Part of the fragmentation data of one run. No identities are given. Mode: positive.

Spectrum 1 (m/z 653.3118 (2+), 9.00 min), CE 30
101.072 22
114.055 42
130.050 29
133.061 29
148.061 100
219.097 72
229.081 46
244.093 89
246.109 41
258.110 21
357.143 67
470.228 43
488.198 20
553.260 29

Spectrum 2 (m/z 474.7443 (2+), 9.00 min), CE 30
70.066 33
84.082 11
86.097 43
102.055 12
129.103 26
132.102 34
159.093 77
170.061 100
227.102 37
243.133 26
289.136 15
356.147 31
469.229 13
487.240 40

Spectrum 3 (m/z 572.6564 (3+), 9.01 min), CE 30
129.102 50
185.092 90
240.099 37
593.368 36
608.854 49
659.373 56
659.871 36
665.388 100
665.890 84
715.918 98
716.414 75
766.449 31
785.451 30
788.445 30

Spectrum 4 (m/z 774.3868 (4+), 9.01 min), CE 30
221.129 42
247.130 64
844.424 60
845.429 40
862.440 100
863.446 34
901.456 54
907.469 35
913.457 47
938.991 33
950.480 42
993.989 82
994.499 71
995.004 44

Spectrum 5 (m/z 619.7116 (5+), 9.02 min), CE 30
221.130 66
247.130 65
431.724 100
432.229 41
844.425 60
862.444 69
863.454 41
901.454 94
901.946 50
902.460 41
907.469 40
930.454 40
938.991 38
994.498 41

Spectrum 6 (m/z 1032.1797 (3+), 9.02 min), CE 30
221.129 33
491.263 38
844.449 54
845.424 38
862.440 100
863.446 33
901.455 43
950.472 32
993.993 33
1028.539 42
1051.030 32
1117.063 68
1117.552 52
1384.747 30

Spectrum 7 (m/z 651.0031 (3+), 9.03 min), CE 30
136.076 84
157.134 43
165.103 10
185.129 100
219.150 14
233.150 38
239.174 12
240.134 13
250.120 9
276.133 38
284.197 20
750.443 9
869.380 12
1848.422 10

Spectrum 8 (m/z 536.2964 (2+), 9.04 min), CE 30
86.097 100
120.081 35
129.102 17
136.076 8
212.103 14
215.138 34
233.164 12
243.133 43
278.152 8
323.172 10
330.183 16
340.198 12
489.253 20
829.455 8

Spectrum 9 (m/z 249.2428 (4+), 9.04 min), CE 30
140.144 100
141.147 9
161.097 5
302.279 12
351.300 4
358.342 15
358.845 6
464.418 28
465.426 8
490.435 6
576.547 15
577.543 6
602.563 6
603.565 6

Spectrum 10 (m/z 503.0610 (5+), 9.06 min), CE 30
207.113 77
226.118 77
227.102 67
250.124 100
513.467 52
576.820 51
577.306 68
650.329 51
782.703 51
957.069 53
1337.822 58

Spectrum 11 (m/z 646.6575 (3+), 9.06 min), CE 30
172.079 35
185.092 23
189.104 70
215.138 100
219.135 26
243.134 73
276.173 25
697.360 35
732.370 26
771.404 32
969.574 42
970.549 25
997.569 36
1541.747 24

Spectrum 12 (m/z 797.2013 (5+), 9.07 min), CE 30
310.177 46
447.728 82
570.125 44
658.362 49
866.445 47
894.440 100
964.043 64
972.501 46
980.984 75
981.509 97
1026.794 46
1288.678 50
1893.473 50
3511.690 48

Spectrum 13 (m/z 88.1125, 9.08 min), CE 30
56.050 4
60.082 2
68.050 3
69.071 3
70.066 100
71.069 3
72.082 2
72.999 9

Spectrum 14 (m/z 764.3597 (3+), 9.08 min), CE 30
159.077 14
169.133 31
189.124 23
191.118 100
197.128 46
219.113 53
226.118 19
233.164 17
348.155 18
401.217 31
576.268 14
706.318 22
790.381 14
908.377 19

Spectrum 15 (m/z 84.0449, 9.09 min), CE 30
55.055 11
56.050 19
69.914 2
71.952 1
84.045 100

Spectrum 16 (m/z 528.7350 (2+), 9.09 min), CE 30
84.045 45
86.097 82
101.072 18
102.055 51
120.081 48
132.102 43
136.076 100
141.066 34
159.077 47
177.102 16
187.071 31
226.083 25
243.134 14
244.093 19

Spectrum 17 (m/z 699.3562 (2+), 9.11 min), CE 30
129.102 100
136.076 48
186.123 64
235.145 35
574.294 42
574.804 25
583.301 35
591.251 55
704.334 32
817.425 51
818.422 20
874.441 48
891.462 43
1002.529 37

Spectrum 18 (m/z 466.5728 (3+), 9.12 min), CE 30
129.102 27
134.045 12
136.076 8
186.124 16
235.145 10
263.137 10
331.175 9
349.187 10
448.260 8
519.267 10
581.290 10
591.252 100
592.262 23
704.334 18

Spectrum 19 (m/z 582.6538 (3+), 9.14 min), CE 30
132.103 28
227.103 20
588.826 23
602.826 32
624.345 38
624.849 27
638.338 41
638.840 33
737.394 100
737.887 58
738.399 27
751.398 88
751.887 83
752.394 37

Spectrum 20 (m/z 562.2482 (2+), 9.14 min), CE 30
86.097 72
88.039 9
120.081 100
166.087 90
187.108 12
215.102 19
221.092 13
229.118 11
235.108 20
246.075 18
281.114 44
295.102 10
410.128 10
596.189 10

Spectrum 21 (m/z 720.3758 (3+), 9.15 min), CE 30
242.112 17
311.121 100
312.128 14
313.152 27
589.845 21
710.393 29
710.896 22
745.917 22
868.456 14
1150.668 32
1151.663 17
1178.671 57
1179.670 42
1180.675 14

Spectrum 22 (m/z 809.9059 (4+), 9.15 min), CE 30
247.130 69
901.465 44
930.478 39
938.467 38
938.987 42
986.484 48
987.510 38
993.991 85
994.492 100
995.001 58
997.511 37
997.837 40
1004.505 88
1005.534 46

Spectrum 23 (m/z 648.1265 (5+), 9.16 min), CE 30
247.130 100
502.765 82
844.450 51
862.444 60
901.458 47
901.946 51
902.450 84
929.971 80
930.481 60
938.473 65
938.991 66
993.993 58
994.500 85
1004.508 58

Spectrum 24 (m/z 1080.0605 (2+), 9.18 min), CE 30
216.135 17
311.127 61
313.151 33
643.340 17
981.438 19
1150.664 98
1151.666 56
1178.671 100
1179.670 74
1180.667 25
1462.811 21
1695.910 18
1821.005 21
1822.038 19

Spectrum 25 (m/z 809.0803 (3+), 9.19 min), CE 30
186.088 25
199.181 55
212.102 36
216.099 39
227.176 24
231.111 34
276.134 100
277.119 75
445.283 40
459.285 28
474.318 26
804.475 33
917.559 48
1030.640 26

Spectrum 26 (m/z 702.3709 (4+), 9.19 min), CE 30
231.171 79
239.114 73
266.159 77
310.114 70
336.128 82
354.139 100
482.235 69
608.837 63
658.344 67
662.609 65
783.401 66
821.755 65
822.089 91
850.435 73

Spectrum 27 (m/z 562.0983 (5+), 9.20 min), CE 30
266.160 87
327.710 76
336.128 73
354.140 79
482.235 94
530.276 77
530.485 71
584.310 73
589.318 79
608.838 96
609.077 76
613.001 82
613.338 100
638.333 73

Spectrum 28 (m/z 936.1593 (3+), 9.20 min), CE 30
239.114 58
266.159 73
310.114 56
336.128 69
354.139 100
482.236 80
529.374 61
892.793 51
962.989 52
963.500 71
1098.082 76
1098.593 59
1163.128 58
1163.616 52

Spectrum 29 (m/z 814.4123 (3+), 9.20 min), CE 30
199.180 35
212.103 35
216.099 52
227.176 23
231.114 26
269.124 25
276.134 100
277.118 80
445.285 22
691.390 25
789.433 26
804.478 33
917.563 45
1030.657 29

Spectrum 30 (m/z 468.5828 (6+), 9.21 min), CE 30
217.082 100
239.114 98
266.164 73
310.115 62
336.129 62
354.140 62
370.284 60
418.283 63
482.237 67
485.265 58
517.351 57
556.296 57
579.986 73
580.318 92

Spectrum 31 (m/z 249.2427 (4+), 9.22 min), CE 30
140.144 100
141.147 7
161.097 6
302.279 12
302.783 5
351.300 4
358.342 18
358.845 7
464.417 26
465.426 6
490.433 6
576.546 15
577.542 6
603.560 5

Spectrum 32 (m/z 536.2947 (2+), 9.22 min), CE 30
86.097 100
110.072 49
129.102 15
132.102 29
231.171 19
285.135 18
327.711 53
378.145 20
396.151 21
398.208 49
447.746 42
448.249 23
710.323 23
841.409 16

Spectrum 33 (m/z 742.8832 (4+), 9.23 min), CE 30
293.112 58
354.140 50
645.341 35
665.094 41
685.105 55
689.618 40
710.395 79
850.440 38
852.419 36
859.473 73
868.457 76
943.016 36
1178.673 100
1191.832 39

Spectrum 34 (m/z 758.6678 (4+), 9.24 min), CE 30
213.159 100
851.451 41
864.126 41
907.832 69
908.142 56
940.842 57
960.501 45
1024.550 65
1025.044 49
1025.544 46
1081.604 43
1174.151 43
1225.164 41
1276.648 54

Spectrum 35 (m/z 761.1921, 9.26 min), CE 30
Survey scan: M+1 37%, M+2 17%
130.049 25
145.061 9
160.043 11
176.071 18
177.033 35
217.063 17
231.044 46
235.022 23
295.074 13
297.089 11
298.052 100
352.062 8
473.120 10
527.132 12

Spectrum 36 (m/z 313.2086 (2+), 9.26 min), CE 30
69.844 7
73.029 6
80.055 19
86.097 4
87.045 6
89.060 100
91.055 8
102.068 14
124.081 10
133.086 64
146.094 5
155.099 7
169.087 4
177.113 18

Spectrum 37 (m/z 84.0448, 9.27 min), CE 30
53.039 1
55.055 16
56.051 19
56.966 1
69.915 1
71.953 1
84.045 100

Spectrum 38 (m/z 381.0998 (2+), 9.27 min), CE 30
114.038 14
130.051 7
160.043 100
174.059 12
176.071 10
177.033 11
217.063 17
220.042 6
231.044 12
235.022 6
245.058 28
298.052 16
307.112 6
309.128 7

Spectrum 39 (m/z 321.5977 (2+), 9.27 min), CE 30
76.022 9
91.055 15
114.038 24
160.043 100
161.046 5
162.022 8
176.071 5
179.049 14
217.063 12
218.058 24
233.059 19
290.096 6
308.089 5
336.100 11

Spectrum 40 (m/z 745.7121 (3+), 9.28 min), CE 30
201.087 60
272.088 62
290.099 73
295.131 100
385.136 54
403.141 65
516.236 47
935.480 45
935.993 50
957.013 50
957.509 56
971.008 51
971.520 54
1198.645 43

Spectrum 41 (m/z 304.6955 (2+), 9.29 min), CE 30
73.029 11
80.055 20
87.045 6
88.076 12
89.060 100
90.064 5
102.067 15
111.118 8
123.082 4
124.081 11
133.086 60
169.087 9
177.113 13
269.137 4

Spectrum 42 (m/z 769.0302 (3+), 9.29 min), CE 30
191.118 100
203.139 41
219.113 79
226.118 18
233.164 18
244.129 26
334.139 14
463.185 18
576.268 17
643.309 16
706.301 23
707.316 17
777.372 14
805.386 21

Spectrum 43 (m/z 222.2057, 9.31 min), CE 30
58.066 37
67.900 17
73.029 17
103.076 40
119.049 40
121.101 28
123.080 28
128.866 20
149.023 37
163.040 19
177.126 100
178.123 52
205.134 23

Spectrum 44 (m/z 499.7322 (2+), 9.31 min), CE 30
70.189 63
84.045 31
86.097 100
87.057 33
101.072 22
120.081 74
132.102 56
136.076 95
141.066 46
159.078 40
177.102 17
187.071 30
203.139 22
350.135 19

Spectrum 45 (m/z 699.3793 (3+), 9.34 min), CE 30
217.118 34
225.122 71
243.134 42
631.311 100
750.379 56
750.871 47
806.922 100
807.424 73
807.926 31
870.957 98
871.471 83
871.960 43
927.498 61
928.003 50

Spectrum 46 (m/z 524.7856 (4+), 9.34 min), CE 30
217.118 60
225.122 100
243.134 54
387.211 45
415.209 69
627.347 44
642.829 41
684.867 45
698.865 82
699.356 46
762.903 79
763.419 63
819.953 48
982.531 51

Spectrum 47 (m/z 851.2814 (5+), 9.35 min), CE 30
532.311 100
645.403 66
731.375 64
746.443 95
846.712 83
849.476 65
849.734 94
851.287 70
859.521 62
988.576 64
1003.904 68
1004.236 91
1046.579 85
1046.933 88

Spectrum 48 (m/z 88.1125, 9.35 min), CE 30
56.050 5
60.082 3
68.050 2
69.071 3
70.066 100
72.045 2
72.999 11

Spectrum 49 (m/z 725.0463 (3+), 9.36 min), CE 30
162.077 100
224.103 13
242.112 16
313.151 25
325.142 96
400.182 13
740.158 13
745.901 16
868.481 14
1150.667 33
1152.668 14
1178.668 63
1179.672 35
2002.697 13

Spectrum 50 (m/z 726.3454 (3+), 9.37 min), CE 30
162.076 20
181.061 31
199.071 15
216.099 100
226.118 23
240.134 27
249.158 23
262.104 14
379.159 27
544.202 16
626.261 13
711.402 19
1079.514 18
1179.672 14

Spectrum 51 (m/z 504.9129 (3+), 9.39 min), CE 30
110.072 100
129.066 25
159.114 34
171.113 48
182.129 77
183.112 80
200.138 83
210.125 46
269.162 41
372.171 45
519.232 25
656.300 24
743.319 25
858.354 52

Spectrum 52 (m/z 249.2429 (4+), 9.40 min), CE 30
140.144 100
141.147 10
161.097 7
245.722 4
302.280 15
302.783 6
358.343 18
358.845 12
464.419 28
465.425 6
490.436 4
576.547 16
577.543 5
603.560 5

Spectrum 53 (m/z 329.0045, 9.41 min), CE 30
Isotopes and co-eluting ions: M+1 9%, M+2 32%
58.066 2
86.097 1
89.060 2
97.065 2
98.984 100
109.066 2
113.060 2
116.994 2
123.080 2
149.097 2
167.070 1
169.085 2
174.993 9
176.990 3

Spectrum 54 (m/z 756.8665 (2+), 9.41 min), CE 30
110.071 22
182.129 38
183.114 54
200.138 100
210.125 31
228.135 41
269.162 19
372.170 17
381.208 21
656.300 17
743.319 17
858.351 18
1172.496 24
1285.569 19

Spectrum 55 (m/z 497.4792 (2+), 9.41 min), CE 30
86.097 8
140.144 100
141.147 10
160.043 16
217.063 13
335.102 8
441.416 11
497.474 8
603.560 8
715.686 9
742.691 22
743.685 9
854.819 40
855.805 16

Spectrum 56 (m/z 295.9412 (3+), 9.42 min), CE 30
70.998 4
140.144 100
141.147 7
236.878 7
250.894 5
254.888 4
268.907 6
364.838 6
445.374 4
463.384 5
477.403 9
557.492 5
575.508 5
589.524 10

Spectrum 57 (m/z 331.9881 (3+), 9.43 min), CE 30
98.984 10
140.144 100
141.147 9
253.129 7
371.851 12
372.348 6
427.916 12
428.410 7
603.549 18
604.563 8
715.673 20
716.689 10
741.697 4
742.691 5

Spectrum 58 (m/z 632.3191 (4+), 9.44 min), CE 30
251.105 34
628.341 37
636.308 73
636.816 46
641.794 40
665.337 100
666.347 32
680.686 45
681.024 50
681.341 32
692.855 33
726.368 45
726.707 42
765.403 51

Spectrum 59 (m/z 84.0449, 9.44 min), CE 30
53.003 1
55.055 16
56.050 19
69.916 2
71.953 1
84.045 100

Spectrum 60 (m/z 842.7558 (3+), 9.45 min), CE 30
627.807 41
628.294 24
636.307 48
636.810 41
665.336 52
756.424 25
908.451 22
956.503 30
1027.540 37
1114.555 100
1115.577 58
1116.566 22
1227.660 39
1228.643 24

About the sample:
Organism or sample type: Homo sapiens
Instrument: Agilent 6545 QTOF
Preparation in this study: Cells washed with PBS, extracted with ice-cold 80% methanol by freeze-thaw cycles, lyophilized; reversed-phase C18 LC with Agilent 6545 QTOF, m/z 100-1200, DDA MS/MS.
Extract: 80% methanol
Genotype: KDM2B knockdown (shKDM2B)
Strain: MDA-MB-231
Material: breast cancer cells
This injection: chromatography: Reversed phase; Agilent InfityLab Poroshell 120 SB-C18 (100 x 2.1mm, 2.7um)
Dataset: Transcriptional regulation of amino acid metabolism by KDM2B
